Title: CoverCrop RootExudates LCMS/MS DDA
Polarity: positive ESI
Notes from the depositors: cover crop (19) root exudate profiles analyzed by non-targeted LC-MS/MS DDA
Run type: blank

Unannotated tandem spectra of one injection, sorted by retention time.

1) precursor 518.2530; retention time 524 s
89.0564 (rel. 40), 121.0736 (rel. 100), 136.9678 (rel. 53), 195.1795 (rel. 39), 197.0545 (rel. 58), 275.1164 (rel. 56), 320.1216 (rel. 44), 411.1584 (rel. 53), 437.1264 (rel. 56), 500.1331 (rel. 42).

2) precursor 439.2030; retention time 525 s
114.0979 (rel. 35), 143.0500 (rel. 44), 230.0110 (rel. 100), 278.0325 (rel. 51), 292.2033 (rel. 51), 299.2655 (rel. 49), 353.1359 (rel. 35), 353.1532 (rel. 41), 399.1662 (rel. 41), 400.2688 (rel. 41).

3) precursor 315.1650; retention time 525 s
171.0818 (rel. 11), 185.1071 (rel. 6), 187.1135 (rel. 100), 188.1150 (rel. 10), 188.1235 (rel. 5), 199.1076 (rel. 6), 199.1245 (rel. 8), 209.1350 (rel. 5), 213.1245 (rel. 12), 227.1387 (rel. 5).

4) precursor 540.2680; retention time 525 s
271.1619 (rel. 63), 273.1483 (rel. 79), 279.0288 (rel. 92), 284.9607 (rel. 82), 305.1083 (rel. 63), 377.1725 (rel. 61), 385.1952 (rel. 63), 452.7250 (rel. 63), 477.7935 (rel. 100), 499.6763 (rel. 66).

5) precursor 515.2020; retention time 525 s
110.0630 (rel. 53), 236.1022 (rel. 48), 299.2090 (rel. 52), 300.0859 (rel. 57), 337.9715 (rel. 40), 356.2065 (rel. 67), 416.8076 (rel. 100), 428.4055 (rel. 43), 483.2877 (rel. 53), 493.2903 (rel. 48).

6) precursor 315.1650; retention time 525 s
91.0548 (rel. 4), 131.0901 (rel. 4), 171.0926 (rel. 5), 187.1123 (rel. 100), 188.1071 (rel. 4), 199.1142 (rel. 6), 213.1253 (rel. 12), 227.1441 (rel. 10), 227.1511 (rel. 4), 269.1902 (rel. 6).

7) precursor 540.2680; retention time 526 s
122.0992 (rel. 24), 147.0683 (rel. 74), 226.1357 (rel. 27), 262.1248 (rel. 34), 357.1518 (rel. 23), 365.1191 (rel. 25), 377.2055 (rel. 26), 441.0463 (rel. 30), 462.2699 (rel. 25), 524.3018 (rel. 100).

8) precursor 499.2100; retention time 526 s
167.0000 (rel. 76), 264.0358 (rel. 52), 309.1374 (rel. 57), 345.2043 (rel. 71), 368.9171 (rel. 64), 373.2585 (rel. 55), 374.1987 (rel. 60), 377.2011 (rel. 67), 401.1857 (rel. 76), 484.0294 (rel. 100).

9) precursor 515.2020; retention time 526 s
140.1168 (rel. 100), 220.1188 (rel. 88), 296.0615 (rel. 91), 332.1745 (rel. 61), 357.1252 (rel. 71), 370.8060 (rel. 100), 371.1160 (rel. 61), 393.0537 (rel. 88), 475.0461 (rel. 77), 475.1823 (rel. 82).

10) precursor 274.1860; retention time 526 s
77.0439 (rel. 94), 95.0905 (rel. 87), 102.0958 (rel. 77), 105.0341 (rel. 92), 188.1637 (rel. 79), 202.1249 (rel. 85), 202.1322 (rel. 65), 242.1901 (rel. 69), 259.1031 (rel. 100), 261.1180 (rel. 75).

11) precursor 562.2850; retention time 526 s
229.1163 (rel. 37), 281.1399 (rel. 100), 295.1669 (rel. 37), 298.1450 (rel. 38), 305.1790 (rel. 38), 327.1635 (rel. 42), 409.2334 (rel. 47), 466.3770 (rel. 57), 468.8801 (rel. 38), 473.2975 (rel. 42).

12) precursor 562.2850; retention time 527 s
234.1148 (rel. 22), 306.7661 (rel. 21), 338.6872 (rel. 100), 415.1984 (rel. 52), 439.1330 (rel. 28), 473.3147 (rel. 27), 481.9904 (rel. 22), 482.0869 (rel. 27), 522.3112 (rel. 29), 526.2926 (rel. 33).

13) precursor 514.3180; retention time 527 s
130.0423 (rel. 27), 217.1932 (rel. 32), 240.9728 (rel. 40), 249.1916 (rel. 100), 346.1355 (rel. 31), 365.1971 (rel. 26), 410.7356 (rel. 32), 429.2204 (rel. 24), 454.1701 (rel. 28), 496.3135 (rel. 32).

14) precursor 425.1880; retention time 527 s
201.0807 (rel. 7), 210.0869 (rel. 9), 273.1289 (rel. 2), 274.1431 (rel. 5), 297.1903 (rel. 3), 320.9708 (rel. 4), 339.0139 (rel. 2), 343.1338 (rel. 100), 344.1421 (rel. 21), 384.1745 (rel. 3).

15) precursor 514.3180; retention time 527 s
239.0481 (rel. 80), 246.2069 (rel. 71), 257.1498 (rel. 74), 292.2302 (rel. 77), 309.9478 (rel. 69), 339.0509 (rel. 71), 391.0773 (rel. 71), 393.8538 (rel. 66), 436.1987 (rel. 71), 470.1898 (rel. 100).

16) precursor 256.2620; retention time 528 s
77.0414 (rel. 42), 91.0590 (rel. 20), 95.0876 (rel. 46), 95.0944 (rel. 35), 105.0344 (rel. 100), 109.1052 (rel. 20), 121.1031 (rel. 20), 214.1211 (rel. 20), 228.1797 (rel. 24), 238.1634 (rel. 29).

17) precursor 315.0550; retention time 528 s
107.0923 (rel. 41), 113.0552 (rel. 61), 149.1220 (rel. 33), 187.1063 (rel. 100), 187.1173 (rel. 42), 256.1743 (rel. 95), 258.2297 (rel. 33), 275.2060 (rel. 47), 298.1861 (rel. 56), 298.2170 (rel. 32).

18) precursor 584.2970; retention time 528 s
89.0665 (rel. 12), 133.0873 (rel. 10), 226.1026 (rel. 11), 299.1479 (rel. 13), 315.1774 (rel. 13), 462.0838 (rel. 12), 465.2851 (rel. 9), 469.2482 (rel. 15), 554.8050 (rel. 9), 584.3049 (rel. 100).

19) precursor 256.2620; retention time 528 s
81.0693 (rel. 26), 91.0578 (rel. 18), 97.1053 (rel. 18), 105.0341 (rel. 100), 105.0401 (rel. 21), 123.1173 (rel. 18), 137.1365 (rel. 18), 185.1154 (rel. 21), 214.1267 (rel. 20), 238.1617 (rel. 31).

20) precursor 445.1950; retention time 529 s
128.9583 (rel. 46), 150.1445 (rel. 31), 194.9162 (rel. 62), 287.9047 (rel. 46), 322.1371 (rel. 100), 331.1721 (rel. 41), 338.1805 (rel. 44), 363.1767 (rel. 56), 371.1887 (rel. 47), 405.2749 (rel. 46).

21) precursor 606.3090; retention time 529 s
131.0858 (rel. 42), 265.0365 (rel. 37), 285.0999 (rel. 41), 307.0799 (rel. 65), 421.4746 (rel. 41), 461.2875 (rel. 40), 504.2846 (rel. 69), 522.2711 (rel. 36), 565.2634 (rel. 37), 584.6857 (rel. 100).

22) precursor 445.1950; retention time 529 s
156.9840 (rel. 59), 189.0585 (rel. 43), 198.0961 (rel. 57), 259.1472 (rel. 56), 260.1099 (rel. 41), 289.1446 (rel. 54), 321.1342 (rel. 100), 321.1516 (rel. 59), 363.1721 (rel. 78), 405.1504 (rel. 51).

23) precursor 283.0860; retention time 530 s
210.1336 (rel. 7), 221.0619 (rel. 7), 234.1351 (rel. 6), 237.0728 (rel. 20), 238.0850 (rel. 6), 251.0921 (rel. 63), 252.0915 (rel. 8), 266.1133 (rel. 100), 266.2034 (rel. 8), 267.1138 (rel. 13).

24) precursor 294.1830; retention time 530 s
69.0752 (rel. 32), 95.0570 (rel. 33), 125.0330 (rel. 36), 171.1182 (rel. 30), 241.2088 (rel. 45), 262.0760 (rel. 100), 277.0975 (rel. 52), 278.0996 (rel. 27), 278.1168 (rel. 44), 278.1526 (rel. 27).

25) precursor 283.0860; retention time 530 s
81.0730 (rel. 6), 151.0638 (rel. 7), 238.0785 (rel. 6), 238.0891 (rel. 7), 251.0916 (rel. 56), 252.0850 (rel. 11), 252.0967 (rel. 12), 265.1043 (rel. 8), 266.1154 (rel. 100), 267.1079 (rel. 9).

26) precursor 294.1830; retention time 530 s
108.0463 (rel. 15), 119.0880 (rel. 31), 165.9172 (rel. 16), 209.1201 (rel. 16), 212.1322 (rel. 14), 222.1316 (rel. 27), 251.1782 (rel. 15), 277.0968 (rel. 100), 278.1059 (rel. 60), 294.1870 (rel. 63).

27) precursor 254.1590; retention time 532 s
128.0658 (rel. 78), 128.9603 (rel. 84), 156.1010 (rel. 79), 157.0951 (rel. 59), 171.1158 (rel. 72), 181.0739 (rel. 53), 198.0562 (rel. 59), 210.1273 (rel. 100), 238.0711 (rel. 62), 252.1055 (rel. 65).

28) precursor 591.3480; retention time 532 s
322.2463 (rel. 38), 361.0247 (rel. 31), 403.2060 (rel. 29), 423.1672 (rel. 36), 437.9609 (rel. 89), 451.2414 (rel. 100), 494.6768 (rel. 42), 505.2803 (rel. 61), 533.3439 (rel. 55), 547.1981 (rel. 29).

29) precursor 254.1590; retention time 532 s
121.1034 (rel. 40), 159.0992 (rel. 36), 167.0845 (rel. 33), 172.0767 (rel. 53), 183.1088 (rel. 50), 184.1080 (rel. 63), 212.1561 (rel. 47), 214.2202 (rel. 55), 225.1456 (rel. 35), 237.1245 (rel. 100).

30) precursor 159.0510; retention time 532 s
91.0515 (rel. 31), 91.0594 (rel. 24), 115.0526 (rel. 100), 115.0594 (rel. 23), 116.0618 (rel. 38), 129.0684 (rel. 20), 131.0909 (rel. 25), 141.0702 (rel. 39), 144.0512 (rel. 32), 144.0590 (rel. 58).

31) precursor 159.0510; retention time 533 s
91.0530 (rel. 21), 91.0579 (rel. 14), 115.0526 (rel. 100), 115.0593 (rel. 38), 116.0618 (rel. 30), 129.0669 (rel. 11), 141.0680 (rel. 33), 141.0757 (rel. 13), 144.0524 (rel. 20), 144.0625 (rel. 17).

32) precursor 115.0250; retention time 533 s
53.0172 (rel. 37), 63.0256 (rel. 37), 75.0107 (rel. 35), 87.0299 (rel. 44), 89.0366 (rel. 100), 99.0532 (rel. 32).

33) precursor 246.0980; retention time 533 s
106.0193 (rel. 5), 124.0898 (rel. 16), 124.0972 (rel. 5), 147.0525 (rel. 5), 148.0833 (rel. 5), 156.0869 (rel. 7), 172.0124 (rel. 7), 229.0945 (rel. 5), 231.1056 (rel. 100), 232.1185 (rel. 11).

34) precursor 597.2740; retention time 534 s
135.1155 (rel. 10), 210.0898 (rel. 100), 211.0943 (rel. 17), 279.1841 (rel. 10), 310.1397 (rel. 9), 311.1508 (rel. 7), 409.1768 (rel. 14), 411.2145 (rel. 7), 426.8351 (rel. 8), 472.2961 (rel. 8).

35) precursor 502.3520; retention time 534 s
137.1483 (rel. 10), 145.0505 (rel. 14), 146.0592 (rel. 5), 209.0388 (rel. 12), 283.2612 (rel. 100), 283.2744 (rel. 38), 284.2661 (rel. 22), 305.1539 (rel. 8), 347.2488 (rel. 9), 461.2740 (rel. 6).

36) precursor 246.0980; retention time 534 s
88.0298 (rel. 4), 124.0825 (rel. 7), 124.0923 (rel. 14), 148.0937 (rel. 7), 157.0963 (rel. 3), 216.0809 (rel. 5), 230.1002 (rel. 12), 231.1061 (rel. 100), 232.1072 (rel. 13), 244.1142 (rel. 13).

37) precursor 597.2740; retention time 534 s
210.0871 (rel. 100), 309.1183 (rel. 7), 309.1422 (rel. 5), 310.1388 (rel. 6), 311.1544 (rel. 19), 312.1617 (rel. 6), 409.1822 (rel. 7), 471.1729 (rel. 4), 497.2379 (rel. 6), 580.2805 (rel. 4).

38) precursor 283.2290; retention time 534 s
85.0307 (rel. 9), 113.0242 (rel. 100), 243.1374 (rel. 7), 252.0963 (rel. 11), 254.1708 (rel. 6), 266.1034 (rel. 13), 266.1192 (rel. 17), 266.1982 (rel. 7), 267.1184 (rel. 9), 283.2321 (rel. 8).

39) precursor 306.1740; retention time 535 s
131.0891 (rel. 49), 168.0862 (rel. 54), 182.0967 (rel. 89), 191.0954 (rel. 49), 205.1742 (rel. 70), 260.1357 (rel. 59), 260.1986 (rel. 59), 261.2206 (rel. 62), 264.0561 (rel. 89), 265.1651 (rel. 100).

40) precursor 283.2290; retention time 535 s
94.0329 (rel. 8), 112.0450 (rel. 12), 113.0225 (rel. 100), 113.0300 (rel. 37), 225.0735 (rel. 8), 238.0874 (rel. 7), 251.0882 (rel. 13), 266.1144 (rel. 26), 267.1156 (rel. 8), 283.2273 (rel. 23).

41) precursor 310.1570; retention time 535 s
95.0860 (rel. 28), 100.1177 (rel. 29), 109.0985 (rel. 12), 220.1238 (rel. 13), 227.8900 (rel. 12), 228.0128 (rel. 12), 252.1731 (rel. 9), 269.1942 (rel. 29), 269.2393 (rel. 9), 270.3175 (rel. 100).

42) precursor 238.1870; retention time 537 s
95.0870 (rel. 54), 111.0143 (rel. 35), 139.0959 (rel. 26), 139.1041 (rel. 100), 151.1530 (rel. 33), 153.1159 (rel. 31), 167.0842 (rel. 43), 179.0365 (rel. 27), 209.0869 (rel. 31), 209.1289 (rel. 57).

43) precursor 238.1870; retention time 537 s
69.0678 (rel. 54), 96.0925 (rel. 50), 99.0350 (rel. 67), 106.0259 (rel. 87), 112.0769 (rel. 100), 141.0710 (rel. 87), 151.1088 (rel. 77), 171.1203 (rel. 69), 178.1651 (rel. 52), 197.1183 (rel. 60).

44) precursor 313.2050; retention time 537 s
91.0585 (rel. 80), 156.8955 (rel. 90), 190.9177 (rel. 69), 198.9332 (rel. 75), 254.9244 (rel. 59), 269.2027 (rel. 97), 272.2032 (rel. 100), 273.2000 (rel. 63), 296.1809 (rel. 80), 296.2432 (rel. 73).

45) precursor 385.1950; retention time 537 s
187.1515 (rel. 11), 190.0788 (rel. 7), 205.1607 (rel. 73), 206.1591 (rel. 6), 233.1544 (rel. 100), 234.1591 (rel. 11), 247.1640 (rel. 5), 265.1853 (rel. 9), 293.6870 (rel. 5), 344.2231 (rel. 6).

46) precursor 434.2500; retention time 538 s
205.1547 (rel. 16), 205.1640 (rel. 23), 233.1544 (rel. 83), 234.1571 (rel. 11), 261.1553 (rel. 13), 265.1822 (rel. 47), 266.1789 (rel. 9), 293.1762 (rel. 100), 294.1773 (rel. 9), 297.2115 (rel. 38).

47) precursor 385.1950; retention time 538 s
133.1028 (rel. 7), 187.1507 (rel. 19), 205.1581 (rel. 27), 205.1684 (rel. 42), 215.1463 (rel. 19), 233.1539 (rel. 100), 234.1634 (rel. 20), 243.1489 (rel. 9), 247.1694 (rel. 7), 265.1849 (rel. 20).

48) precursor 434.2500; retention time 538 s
205.1681 (rel. 10), 215.1481 (rel. 9), 233.1524 (rel. 83), 233.1632 (rel. 33), 234.1610 (rel. 11), 265.1818 (rel. 53), 266.1890 (rel. 16), 293.1768 (rel. 100), 294.1800 (rel. 12), 297.2033 (rel. 13).

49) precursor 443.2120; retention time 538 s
167.1058 (rel. 14), 169.1247 (rel. 32), 189.0175 (rel. 16), 189.0274 (rel. 39), 291.1729 (rel. 15), 315.1044 (rel. 14), 315.1203 (rel. 46), 317.1340 (rel. 100), 319.1568 (rel. 17), 403.1816 (rel. 14).

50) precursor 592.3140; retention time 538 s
387.1726 (rel. 14), 387.1887 (rel. 32), 391.2042 (rel. 15), 419.2050 (rel. 72), 420.2144 (rel. 29), 423.2592 (rel. 16), 451.2358 (rel. 100), 452.2391 (rel. 16), 455.2643 (rel. 16), 483.2605 (rel. 40).

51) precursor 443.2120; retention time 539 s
167.1046 (rel. 56), 169.1184 (rel. 31), 189.0197 (rel. 87), 231.1457 (rel. 67), 282.0863 (rel. 45), 291.1647 (rel. 31), 315.1248 (rel. 31), 317.1375 (rel. 100), 373.2116 (rel. 59), 403.2523 (rel. 36).

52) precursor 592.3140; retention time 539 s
381.1467 (rel. 12), 387.1791 (rel. 21), 391.2234 (rel. 24), 415.0299 (rel. 12), 419.2054 (rel. 52), 420.2049 (rel. 18), 423.2513 (rel. 24), 451.2326 (rel. 100), 452.2267 (rel. 18), 468.9586 (rel. 15).

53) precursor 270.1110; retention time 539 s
112.1176 (rel. 14), 200.1042 (rel. 78), 200.1178 (rel. 70), 201.1155 (rel. 16), 214.1237 (rel. 100), 215.1294 (rel. 15), 226.1605 (rel. 16), 228.1389 (rel. 35), 240.1482 (rel. 17), 252.1730 (rel. 21).

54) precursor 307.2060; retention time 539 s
179.1528 (rel. 13), 179.1632 (rel. 19), 207.0465 (rel. 14), 232.1310 (rel. 10), 232.2005 (rel. 15), 233.1370 (rel. 14), 247.1481 (rel. 13), 261.2318 (rel. 76), 262.2393 (rel. 29), 289.2275 (rel. 100).

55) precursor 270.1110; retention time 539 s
109.1024 (rel. 10), 135.1139 (rel. 10), 198.1371 (rel. 14), 200.1082 (rel. 100), 201.1065 (rel. 9), 213.1672 (rel. 10), 214.1154 (rel. 15), 214.1250 (rel. 71), 228.1386 (rel. 24), 240.1459 (rel. 10).

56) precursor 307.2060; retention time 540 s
121.0800 (rel. 7), 179.1554 (rel. 13), 191.1519 (rel. 7), 191.1640 (rel. 8), 219.1855 (rel. 4), 261.2348 (rel. 77), 262.2361 (rel. 14), 265.1613 (rel. 6), 289.2296 (rel. 100), 290.2312 (rel. 16).

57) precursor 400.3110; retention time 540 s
175.0379 (rel. 6), 229.1295 (rel. 6), 239.1565 (rel. 9), 241.9563 (rel. 4), 267.1334 (rel. 5), 283.2652 (rel. 100), 284.2693 (rel. 6), 284.2783 (rel. 11), 297.2990 (rel. 6), 360.1783 (rel. 6).

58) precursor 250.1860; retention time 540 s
93.0694 (rel. 47), 98.0565 (rel. 32), 109.1024 (rel. 54), 121.1020 (rel. 41), 123.1160 (rel. 21), 135.1196 (rel. 28), 179.1342 (rel. 21), 221.1175 (rel. 56), 235.1368 (rel. 100), 236.1490 (rel. 39).

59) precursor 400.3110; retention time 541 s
159.0078 (rel. 6), 229.0547 (rel. 7), 283.2588 (rel. 91), 283.2704 (rel. 100), 284.2692 (rel. 34), 296.3000 (rel. 17), 297.2993 (rel. 15), 313.1726 (rel. 7), 340.2769 (rel. 7), 341.3104 (rel. 7).

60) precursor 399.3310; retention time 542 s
283.2510 (rel. 3), 283.2659 (rel. 15), 296.2956 (rel. 100), 297.2979 (rel. 15), 351.1448 (rel. 2), 359.1703 (rel. 3).

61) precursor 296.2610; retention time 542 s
79.0583 (rel. 57), 81.0705 (rel. 61), 92.0287 (rel. 34), 95.0886 (rel. 100), 109.0976 (rel. 46), 121.1001 (rel. 52), 228.0922 (rel. 45), 253.1898 (rel. 47), 256.2374 (rel. 53), 280.1348 (rel. 75).

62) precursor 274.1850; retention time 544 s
131.0851 (rel. 88), 133.1029 (rel. 52), 139.0787 (rel. 56), 173.1304 (rel. 94), 188.1518 (rel. 54), 197.1366 (rel. 100), 202.0703 (rel. 60), 242.1813 (rel. 51), 256.2580 (rel. 52), 258.1092 (rel. 84).

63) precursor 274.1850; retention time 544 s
88.0770 (rel. 100), 96.0874 (rel. 98), 119.0859 (rel. 54), 123.0415 (rel. 54), 126.0958 (rel. 52), 173.1365 (rel. 96), 175.1554 (rel. 72), 199.1564 (rel. 54), 229.1965 (rel. 89), 258.1203 (rel. 72).

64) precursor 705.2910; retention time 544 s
266.1081 (rel. 3), 349.0881 (rel. 2), 361.1441 (rel. 2), 367.1627 (rel. 4), 433.8958 (rel. 3), 586.8362 (rel. 4), 587.3044 (rel. 3), 664.3671 (rel. 3), 687.0173 (rel. 2), 705.2995 (rel. 100).

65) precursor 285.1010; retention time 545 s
93.0771 (rel. 8), 137.1274 (rel. 8), 169.1055 (rel. 8), 213.1437 (rel. 11), 239.0905 (rel. 27), 240.0893 (rel. 12), 253.1056 (rel. 70), 268.1318 (rel. 100), 269.1264 (rel. 20), 269.1385 (rel. 14).

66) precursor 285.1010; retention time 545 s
79.0037 (rel. 6), 224.0703 (rel. 11), 225.1546 (rel. 7), 239.0899 (rel. 36), 239.1015 (rel. 20), 253.1075 (rel. 74), 254.1057 (rel. 8), 268.1252 (rel. 100), 268.1878 (rel. 7), 269.1305 (rel. 11).

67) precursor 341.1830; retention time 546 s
97.0715 (rel. 22), 155.0163 (rel. 27), 159.0092 (rel. 36), 176.0757 (rel. 22), 189.1259 (rel. 32), 191.1553 (rel. 26), 217.1200 (rel. 31), 301.0831 (rel. 100), 301.2183 (rel. 26), 323.1774 (rel. 24).

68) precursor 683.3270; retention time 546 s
114.0914 (rel. 57), 261.1891 (rel. 51), 289.0513 (rel. 82), 367.1367 (rel. 53), 498.9268 (rel. 67), 536.0854 (rel. 61), 573.8228 (rel. 72), 623.3446 (rel. 100), 644.0666 (rel. 65), 667.3505 (rel. 78).

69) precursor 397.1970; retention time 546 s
84.9667 (rel. 52), 115.0407 (rel. 48), 139.0393 (rel. 46), 179.1434 (rel. 54), 213.1518 (rel. 48), 228.1479 (rel. 48), 238.8719 (rel. 100), 267.1534 (rel. 48), 357.1567 (rel. 84), 357.1778 (rel. 64).

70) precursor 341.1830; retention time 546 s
129.0371 (rel. 70), 158.9855 (rel. 59), 163.1110 (rel. 82), 195.0387 (rel. 100), 236.2171 (rel. 79), 258.2173 (rel. 68), 260.0963 (rel. 59), 295.2129 (rel. 68), 301.0727 (rel. 70), 301.1742 (rel. 70).

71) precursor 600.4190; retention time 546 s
101.0623 (rel. 100), 149.1331 (rel. 7), 195.0314 (rel. 6), 213.2021 (rel. 10), 251.0953 (rel. 6), 251.1822 (rel. 9), 267.1804 (rel. 7), 293.1926 (rel. 10), 421.9845 (rel. 6), 551.2820 (rel. 6).

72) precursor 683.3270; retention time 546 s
155.0124 (rel. 13), 386.2476 (rel. 7), 413.0578 (rel. 10), 558.6447 (rel. 9), 575.2906 (rel. 21), 597.2624 (rel. 8), 637.2806 (rel. 7), 665.4545 (rel. 13), 679.3065 (rel. 9), 683.3336 (rel. 100).

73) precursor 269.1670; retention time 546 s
81.0723 (rel. 70), 107.0902 (rel. 80), 109.1007 (rel. 60), 123.1160 (rel. 67), 125.0492 (rel. 47), 185.1398 (rel. 55), 212.1126 (rel. 58), 214.1235 (rel. 78), 223.1431 (rel. 52), 252.1746 (rel. 100).

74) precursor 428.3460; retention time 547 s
165.1045 (rel. 3), 196.1667 (rel. 3), 304.1174 (rel. 4), 309.2796 (rel. 100), 309.2982 (rel. 18), 310.2857 (rel. 29), 346.1760 (rel. 5), 388.1882 (rel. 4), 393.2529 (rel. 3), 428.3508 (rel. 3).

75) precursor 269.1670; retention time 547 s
95.0867 (rel. 43), 107.0838 (rel. 27), 109.1056 (rel. 34), 135.1141 (rel. 29), 149.1333 (rel. 30), 186.1032 (rel. 27), 200.1093 (rel. 47), 252.1655 (rel. 48), 252.1798 (rel. 100), 254.1142 (rel. 31).

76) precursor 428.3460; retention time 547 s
148.0012 (rel. 4), 173.0751 (rel. 10), 185.1420 (rel. 4), 244.1324 (rel. 5), 268.1796 (rel. 4), 309.2822 (rel. 100), 310.2842 (rel. 11), 388.3636 (rel. 4), 389.0453 (rel. 5), 411.2661 (rel. 4).

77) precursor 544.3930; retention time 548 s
191.1406 (rel. 10), 215.9215 (rel. 13), 283.2635 (rel. 100), 308.1489 (rel. 9), 355.2219 (rel. 16), 364.1989 (rel. 11), 403.7148 (rel. 10), 491.0125 (rel. 12), 527.3034 (rel. 12), 533.2823 (rel. 9).

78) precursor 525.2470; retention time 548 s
110.0370 (rel. 7), 123.0451 (rel. 12), 138.0633 (rel. 6), 138.0682 (rel. 13), 210.0871 (rel. 100), 211.0930 (rel. 5), 211.1008 (rel. 5), 238.1189 (rel. 13), 309.1334 (rel. 17), 311.1469 (rel. 19).

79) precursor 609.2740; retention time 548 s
208.0807 (rel. 81), 210.0878 (rel. 76), 261.0540 (rel. 100), 307.1975 (rel. 76), 344.1296 (rel. 65), 349.2998 (rel. 81), 398.3353 (rel. 78), 455.0939 (rel. 57), 509.3836 (rel. 65), 577.2913 (rel. 97).

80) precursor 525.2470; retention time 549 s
110.0354 (rel. 13), 123.0436 (rel. 13), 138.0643 (rel. 13), 210.0869 (rel. 100), 211.0962 (rel. 4), 237.1138 (rel. 4), 239.1296 (rel. 6), 309.1357 (rel. 14), 311.1496 (rel. 17), 337.1706 (rel. 3).

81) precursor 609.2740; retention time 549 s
223.0991 (rel. 100), 286.1751 (rel. 66), 341.2106 (rel. 67), 382.1863 (rel. 47), 453.7162 (rel. 74), 474.1425 (rel. 86), 506.8648 (rel. 45), 519.8055 (rel. 60), 525.2572 (rel. 72), 591.3358 (rel. 45).

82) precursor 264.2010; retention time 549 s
69.0725 (rel. 55), 147.1235 (rel. 55), 163.0835 (rel. 100), 179.0855 (rel. 55), 220.1786 (rel. 85), 221.1202 (rel. 57), 235.1560 (rel. 50), 236.0636 (rel. 51), 236.1282 (rel. 54), 249.0993 (rel. 55).

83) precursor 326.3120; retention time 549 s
86.1021 (rel. 11), 102.0907 (rel. 100), 102.0987 (rel. 21), 102.1053 (rel. 24), 116.1152 (rel. 14), 218.1086 (rel. 11), 239.0966 (rel. 16), 285.0950 (rel. 24), 286.2129 (rel. 43), 308.2479 (rel. 32).

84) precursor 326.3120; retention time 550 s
57.0730 (rel. 15), 71.0877 (rel. 11), 84.0826 (rel. 14), 102.0895 (rel. 76), 102.0970 (rel. 100), 159.0046 (rel. 26), 239.0983 (rel. 17), 267.1726 (rel. 14), 280.2093 (rel. 18), 285.1066 (rel. 24).

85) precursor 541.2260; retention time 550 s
126.0053 (rel. 27), 126.0100 (rel. 13), 226.0629 (rel. 100), 226.0713 (rel. 42), 228.1367 (rel. 9), 252.2039 (rel. 11), 264.2141 (rel. 8), 325.1163 (rel. 15), 354.8009 (rel. 8), 415.3415 (rel. 9).

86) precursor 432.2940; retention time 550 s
107.0953 (rel. 8), 190.1330 (rel. 5), 233.1265 (rel. 100), 234.1324 (rel. 5), 343.4230 (rel. 4), 372.2870 (rel. 5), 372.2993 (rel. 10), 396.3206 (rel. 4), 414.3270 (rel. 4), 415.2682 (rel. 4).

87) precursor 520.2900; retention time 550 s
319.1907 (rel. 18), 320.1918 (rel. 8), 347.1902 (rel. 35), 351.2191 (rel. 12), 365.2052 (rel. 11), 379.2159 (rel. 100), 380.2141 (rel. 12), 383.2491 (rel. 17), 411.2394 (rel. 10), 443.2693 (rel. 7).

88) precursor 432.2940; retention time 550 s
145.0955 (rel. 6), 205.1277 (rel. 6), 233.1259 (rel. 100), 233.1369 (rel. 67), 234.1413 (rel. 10), 279.1578 (rel. 6), 293.1843 (rel. 7), 311.1337 (rel. 6), 372.2912 (rel. 8), 391.2337 (rel. 11).

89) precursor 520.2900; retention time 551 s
319.1917 (rel. 47), 347.1789 (rel. 45), 347.1981 (rel. 22), 351.2147 (rel. 34), 379.2012 (rel. 39), 379.2159 (rel. 100), 379.2336 (rel. 17), 380.2158 (rel. 14), 390.8470 (rel. 11), 411.2430 (rel. 60).

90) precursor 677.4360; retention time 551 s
145.0066 (rel. 3), 255.0719 (rel. 3), 287.1845 (rel. 9), 532.1972 (rel. 5), 619.2613 (rel. 7), 633.1395 (rel. 4), 634.4117 (rel. 3), 643.3192 (rel. 4), 647.3453 (rel. 4), 677.4406 (rel. 100).

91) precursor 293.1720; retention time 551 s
107.0863 (rel. 100), 124.0818 (rel. 90), 133.0676 (rel. 59), 135.1142 (rel. 74), 145.1002 (rel. 92), 147.0806 (rel. 59), 174.1292 (rel. 78), 207.1180 (rel. 65), 222.0237 (rel. 63), 251.1054 (rel. 90).

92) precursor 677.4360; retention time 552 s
89.0575 (rel. 41), 133.0895 (rel. 45), 322.1613 (rel. 74), 361.1801 (rel. 48), 367.1604 (rel. 100), 381.1477 (rel. 38), 398.2166 (rel. 59), 482.5596 (rel. 43), 549.3827 (rel. 43), 641.4270 (rel. 40).

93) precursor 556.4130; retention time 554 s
149.1019 (rel. 31), 155.1080 (rel. 36), 205.0008 (rel. 31), 218.1603 (rel. 31), 236.1694 (rel. 100), 260.2344 (rel. 34), 276.0959 (rel. 31), 277.2011 (rel. 33), 290.2567 (rel. 31), 340.1573 (rel. 30).

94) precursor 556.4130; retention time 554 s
237.1647 (rel. 16), 263.0150 (rel. 15), 318.2154 (rel. 13), 323.1671 (rel. 29), 373.2000 (rel. 45), 392.0854 (rel. 20), 405.2304 (rel. 20), 422.0068 (rel. 16), 495.2834 (rel. 21), 556.4164 (rel. 100).

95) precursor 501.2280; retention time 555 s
89.0622 (rel. 29), 123.0465 (rel. 64), 171.0355 (rel. 31), 199.1000 (rel. 79), 210.0880 (rel. 100), 269.2154 (rel. 39), 309.1145 (rel. 42), 315.1588 (rel. 73), 357.1747 (rel. 58), 451.4979 (rel. 34).

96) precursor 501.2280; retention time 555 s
110.0358 (rel. 48), 199.1057 (rel. 40), 210.0896 (rel. 52), 211.0894 (rel. 65), 315.1499 (rel. 55), 320.1613 (rel. 100), 379.3127 (rel. 92), 419.1263 (rel. 61), 439.3332 (rel. 71), 483.0228 (rel. 40).

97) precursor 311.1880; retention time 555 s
153.0712 (rel. 65), 181.0997 (rel. 42), 195.1189 (rel. 100), 218.1121 (rel. 53), 223.1095 (rel. 45), 233.1366 (rel. 58), 251.1413 (rel. 49), 270.3199 (rel. 51), 271.2086 (rel. 60), 280.1198 (rel. 42).

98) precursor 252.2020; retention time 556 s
79.0602 (rel. 26), 91.0565 (rel. 36), 93.0673 (rel. 38), 95.0816 (rel. 27), 137.0447 (rel. 42), 141.0725 (rel. 31), 170.1565 (rel. 100), 194.1021 (rel. 38), 197.1264 (rel. 26), 209.1232 (rel. 28).

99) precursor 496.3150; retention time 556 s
86.0956 (rel. 4), 104.1070 (rel. 47), 184.0755 (rel. 100), 185.0786 (rel. 5), 357.1439 (rel. 7), 388.3581 (rel. 5), 412.8266 (rel. 6), 437.2662 (rel. 4), 478.3297 (rel. 9), 496.3086 (rel. 5).

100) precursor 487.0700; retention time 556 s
155.0716 (rel. 48), 162.1364 (rel. 48), 190.0680 (rel. 50), 247.0807 (rel. 76), 251.8542 (rel. 96), 259.1433 (rel. 76), 381.1789 (rel. 56), 428.0909 (rel. 100), 434.2486 (rel. 50), 447.2370 (rel. 84).

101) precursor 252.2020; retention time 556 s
95.0802 (rel. 37), 95.0893 (rel. 44), 122.0935 (rel. 35), 161.1447 (rel. 69), 169.1005 (rel. 52), 170.1522 (rel. 100), 171.1564 (rel. 39), 181.1070 (rel. 38), 209.1254 (rel. 33), 211.0713 (rel. 41).

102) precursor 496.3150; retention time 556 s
80.9451 (rel. 3), 104.1022 (rel. 13), 104.1089 (rel. 14), 104.1147 (rel. 9), 125.0002 (rel. 5), 184.0745 (rel. 100), 277.1544 (rel. 5), 357.1458 (rel. 12), 478.3220 (rel. 4), 496.3185 (rel. 4).

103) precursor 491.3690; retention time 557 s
249.1969 (rel. 11), 292.2004 (rel. 100), 293.2024 (rel. 13), 410.1299 (rel. 13), 431.3600 (rel. 13), 432.3599 (rel. 3).

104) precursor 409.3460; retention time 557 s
131.0886 (rel. 10), 210.1846 (rel. 100), 210.1950 (rel. 43), 227.2146 (rel. 19), 251.1393 (rel. 9), 251.1470 (rel. 23), 252.1441 (rel. 8), 269.1512 (rel. 21), 279.1251 (rel. 7), 279.1379 (rel. 20).

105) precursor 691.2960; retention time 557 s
207.0990 (rel. 4), 261.1692 (rel. 8), 357.1470 (rel. 40), 357.1596 (rel. 12), 358.1425 (rel. 3), 359.1440 (rel. 6), 420.6562 (rel. 4), 647.0421 (rel. 4), 651.2993 (rel. 4), 691.3057 (rel. 100).

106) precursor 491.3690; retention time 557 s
249.1939 (rel. 9), 292.2003 (rel. 100), 293.2023 (rel. 7), 410.1342 (rel. 23), 431.3594 (rel. 15).

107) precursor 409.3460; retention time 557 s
131.0832 (rel. 8), 210.1888 (rel. 100), 211.1850 (rel. 15), 227.2119 (rel. 13), 251.1450 (rel. 28), 255.1327 (rel. 8), 269.1553 (rel. 34), 279.1292 (rel. 16), 279.1436 (rel. 16), 373.2010 (rel. 9).

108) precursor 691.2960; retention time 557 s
355.2195 (rel. 9), 357.1537 (rel. 100), 359.1629 (rel. 8), 561.4327 (rel. 8), 591.3243 (rel. 12), 645.3922 (rel. 8), 651.3964 (rel. 11), 663.3455 (rel. 10), 669.4716 (rel. 32), 691.2936 (rel. 62).

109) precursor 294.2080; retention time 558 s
67.0531 (rel. 20), 91.0536 (rel. 34), 100.0411 (rel. 84), 111.0814 (rel. 28), 123.1198 (rel. 17), 138.0988 (rel. 28), 149.1311 (rel. 22), 163.1543 (rel. 20), 182.1156 (rel. 100), 199.0325 (rel. 17).

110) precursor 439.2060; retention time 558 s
357.1479 (rel. 100), 358.1501 (rel. 18), 411.2083 (rel. 3).

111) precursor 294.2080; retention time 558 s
57.0740 (rel. 8), 100.0403 (rel. 100), 100.0496 (rel. 13), 131.0885 (rel. 9), 145.1062 (rel. 10), 149.1389 (rel. 11), 175.1454 (rel. 10), 182.1169 (rel. 36), 182.1269 (rel. 33), 263.0966 (rel. 8).

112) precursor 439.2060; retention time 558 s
357.1485 (rel. 100), 358.1468 (rel. 15), 358.1618 (rel. 9).

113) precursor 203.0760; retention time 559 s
105.0687 (rel. 30), 121.0682 (rel. 35), 145.0634 (rel. 50), 146.0759 (rel. 100), 158.0734 (rel. 39), 160.0870 (rel. 34), 161.0902 (rel. 43), 161.1016 (rel. 89), 174.0670 (rel. 53), 185.0915 (rel. 29).

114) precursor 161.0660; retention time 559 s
103.0525 (rel. 24), 105.0679 (rel. 61), 105.0740 (rel. 26), 115.0559 (rel. 22), 127.0552 (rel. 17), 128.0644 (rel. 26), 131.0492 (rel. 93), 131.0576 (rel. 17), 145.0659 (rel. 43), 146.0737 (rel. 100).

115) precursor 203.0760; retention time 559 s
105.0701 (rel. 59), 121.0648 (rel. 31), 128.0640 (rel. 36), 129.0665 (rel. 23), 133.1022 (rel. 38), 142.0790 (rel. 57), 145.0658 (rel. 55), 146.0718 (rel. 100), 161.0960 (rel. 68), 170.0761 (rel. 23).

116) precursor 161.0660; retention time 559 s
77.0418 (rel. 26), 91.0551 (rel. 24), 105.0712 (rel. 93), 117.0726 (rel. 27), 121.0659 (rel. 100), 127.0496 (rel. 25), 128.0610 (rel. 52), 131.0485 (rel. 99), 145.0632 (rel. 41), 146.0718 (rel. 54).

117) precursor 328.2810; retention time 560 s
78.9815 (rel. 63), 104.0696 (rel. 100), 104.0754 (rel. 67), 147.0549 (rel. 67), 171.1279 (rel. 76), 195.1181 (rel. 59), 223.1473 (rel. 78), 251.1417 (rel. 70), 251.1542 (rel. 97), 262.0848 (rel. 85).

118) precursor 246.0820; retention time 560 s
115.0540 (rel. 15), 124.0915 (rel. 30), 145.0701 (rel. 17), 148.0918 (rel. 15), 186.0887 (rel. 65), 186.0987 (rel. 72), 187.0992 (rel. 100), 219.1194 (rel. 15), 232.0986 (rel. 23), 232.1270 (rel. 17).
